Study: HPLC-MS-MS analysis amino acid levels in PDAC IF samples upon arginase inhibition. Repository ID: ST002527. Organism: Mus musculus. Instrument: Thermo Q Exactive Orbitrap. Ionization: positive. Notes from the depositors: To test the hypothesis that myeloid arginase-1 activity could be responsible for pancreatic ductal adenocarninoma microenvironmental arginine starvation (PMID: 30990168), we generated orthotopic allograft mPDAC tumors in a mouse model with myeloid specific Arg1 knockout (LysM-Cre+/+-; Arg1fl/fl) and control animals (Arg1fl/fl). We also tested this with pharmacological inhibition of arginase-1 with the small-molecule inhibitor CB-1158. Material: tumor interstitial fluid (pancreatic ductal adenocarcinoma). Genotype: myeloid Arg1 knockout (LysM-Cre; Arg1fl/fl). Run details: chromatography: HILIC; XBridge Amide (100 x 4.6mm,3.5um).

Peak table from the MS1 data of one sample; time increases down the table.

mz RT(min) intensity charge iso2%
122.0810 7.46 1.4e6 - -
135.0027 7.46 1.3e6 - -
303.0364 7.46 9.6e5 1 7
202.1184 7.48 2.0e6 1 -
79.9896 7.48 1.7e6 - -
118.0861 7.48 1.4e6 - -
273.0479 7.48 1.0e6 1 8
218.1384 7.50 4.8e7 1 1
81.0447 7.50 1.3e6 - -
244.0925 7.53 1.3e6 1 -
112.8956 7.53 1.3e6 - -
96.9217 7.53 1.2e6 - -
92.1102 7.55 7.8e6 - -
83.0604 7.55 5.1e6 - -
139.1137 7.55 9.3e5 - -
146.1650 7.57 4.0e6 1 -
203.2228 7.60 5.8e6 1 -
139.0503 7.60 2.7e6 1 -
150.9766 7.60 1.2e6 - -
199.0567 7.60 9.4e5 - -
192.0395 7.60 9.3e5 1 8
183.0828 7.60 8.7e5 - -
176.0656 7.60 8.2e5 - -
79.9897 7.62 2.2e6 - -
105.0423 7.62 2.0e6 - -
307.1218 7.62 1.7e6 1 4
134.1174 7.62 1.5e6 1 -
215.2228 7.62 1.3e6 1 -
64.0159 7.65 3.5e6 - -
262.1647 7.65 1.6e6 1 -
158.1173 7.69 1.1e6 1 -
156.0718 7.72 7.6e7 - -
150.0582 7.72 5.5e7 1 4
138.0485 7.72 7.6e6 - -
133.0317 7.72 6.5e6 1 4
181.0282 7.72 4.4e6 1 -
155.0686 7.72 3.2e6 - -
158.0677 7.72 3.2e6 - -
216.0097 7.72 1.4e6 - -
120.9661 7.72 1.4e6 - -
109.0633 7.72 1.2e6 - -
209.9959 7.72 1.1e6 - -
200.0358 7.72 9.8e5 - -
104.0528 7.72 9.0e5 - -
162.0758 7.72 8.9e5 - -
241.0492 7.72 8.8e5 - -
194.0220 7.72 8.7e5 - -
176.1391 7.74 6.0e7 1 -
257.1469 7.74 8.6e6 1 -
273.1207 7.74 4.7e6 1 7
136.9401 7.74 2.0e6 - -
320.3013 7.74 1.1e6 1 -
122.0973 7.74 1.1e6 - -
200.0228 7.74 9.9e5 1 -
118.0861 7.77 3.8e8 1 -
156.0420 7.77 5.4e7 1 7
140.0680 7.77 3.9e7 1 -
119.0894 7.77 1.9e7 1 1
235.1649 7.77 5.3e6 1 -
104.1069 7.79 1.5e7 - -
144.1018 7.79 5.3e6 1 -
104.9922 7.79 1.4e6 - -
118.0818 7.81 2.5e6 - -
321.2014 7.81 1.8e6 1 -
202.1547 7.81 1.0e6 1 12
221.1857 7.84 3.1e7 1 -
226.1047 7.84 4.4e6 1 -
242.0786 7.84 3.8e6 1 -
72.0808 7.84 1.1e6 - -
204.1228 7.86 1.1e8 1 1
182.0810 7.91 3.7e7 1 -
192.1082 7.91 3.3e7 - -
136.0756 7.91 2.9e6 1 -
165.0544 7.91 2.9e6 1 -
174.0847 7.91 2.1e6 - -
191.1048 7.91 2.0e6 - -
145.0994 7.91 1.9e6 - -
243.1831 7.91 1.7e6 1 31
104.1069 7.93 2.5e8 1 -
185.9595 7.93 2.0e6 - -
148.0966 7.93 2.0e6 1 -
248.1490 7.93 1.9e6 1 -
169.9857 7.93 1.1e6 - -
201.9334 7.93 9.2e5 - -
124.1001 7.96 3.7e7 1 -
72.0808 7.96 8.0e6 1 -
138.0548 7.96 5.0e6 1 -
77.0912 7.96 3.3e6 - -
307.0953 7.96 1.3e6 1 -
123.0966 7.96 1.3e6 - -
317.1224 7.96 1.1e6 - -
159.1126 7.96 9.1e5 1 -
104.0708 7.98 6.6e6 1 -
243.1006 7.98 4.5e6 1 4
126.0165 7.98 2.5e6 - -
249.1144 7.98 1.9e6 - -
493.1295 7.98 1.1e6 1 -
105.1040 7.98 8.2e5 - -
148.0037 8.00 9.9e6 1 -
163.9776 8.00 8.9e6 - -
